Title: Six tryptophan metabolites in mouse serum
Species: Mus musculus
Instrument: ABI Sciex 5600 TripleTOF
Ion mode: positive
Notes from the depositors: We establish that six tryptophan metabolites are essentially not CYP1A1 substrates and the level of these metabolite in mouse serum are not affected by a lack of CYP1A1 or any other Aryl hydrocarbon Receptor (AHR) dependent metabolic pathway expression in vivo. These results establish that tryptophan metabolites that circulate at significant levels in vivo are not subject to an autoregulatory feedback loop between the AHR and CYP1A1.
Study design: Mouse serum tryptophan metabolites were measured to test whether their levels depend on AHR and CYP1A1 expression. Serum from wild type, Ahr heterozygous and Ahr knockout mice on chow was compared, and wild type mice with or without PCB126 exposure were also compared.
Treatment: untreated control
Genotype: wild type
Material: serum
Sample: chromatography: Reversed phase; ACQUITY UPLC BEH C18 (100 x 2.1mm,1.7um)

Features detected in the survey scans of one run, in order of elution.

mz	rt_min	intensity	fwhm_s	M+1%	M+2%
605.390	19.60	3.0e2	17	-	-
595.652	19.60	2.8e2	10	-	-
432.267	19.60	2.8e2	12	-	-
90.903	19.60	2.4e2	19	-	-
465.714	19.60	2.3e2	12	-	-
413.762	19.60	2.0e2	12	-	-
393.218	19.60	1.9e2	19	-	-
90.489	19.64	8.1e2	21	-	-
380.792	19.64	7.9e2	14	-	-
234.862	19.64	6.2e2	17	-	-
218.867	19.64	6.0e2	24	-	-
95.953	19.64	5.8e2	21	-	-
265.861	19.64	3.2e2	19	-	-
98.448	19.64	2.7e2	17	-	-
369.759	19.64	2.7e2	17	-	-
287.889	19.68	2.1e3	21	-	-
513.818	19.68	9.5e2	17	-	-
492.742	19.68	6.2e2	17	-	-
334.788	19.68	6.1e2	17	-	-
104.958	19.68	5.2e2	24	-	-
387.815	19.68	3.4e2	14	-	-
435.719	19.68	3.0e2	14	-	-
415.759	19.68	2.9e2	17	-	-
346.790	19.68	2.8e2	21	-	-
566.717	19.68	2.4e2	19	-	-
282.839	19.68	2.3e2	19	-	-
363.790	19.72	1.8e3	24	25	12
406.792	19.72	1.0e3	19	-	-
480.715	19.72	7.7e2	17	-	-
127.457	19.72	4.5e2	24	-	-
568.641	19.72	4.2e2	12	-	-
570.713	19.72	3.4e2	19	-	-
354.766	19.72	3.4e2	10	-	-
409.789	19.76	7.6e2	24	-	-
260.887	19.76	4.3e2	21	-	-
306.892	19.76	3.0e2	12	-	-
374.223	19.76	2.6e2	17	-	-
525.362	19.76	2.5e2	10	-	-
82.939	19.84	2.2e2	26	-	-
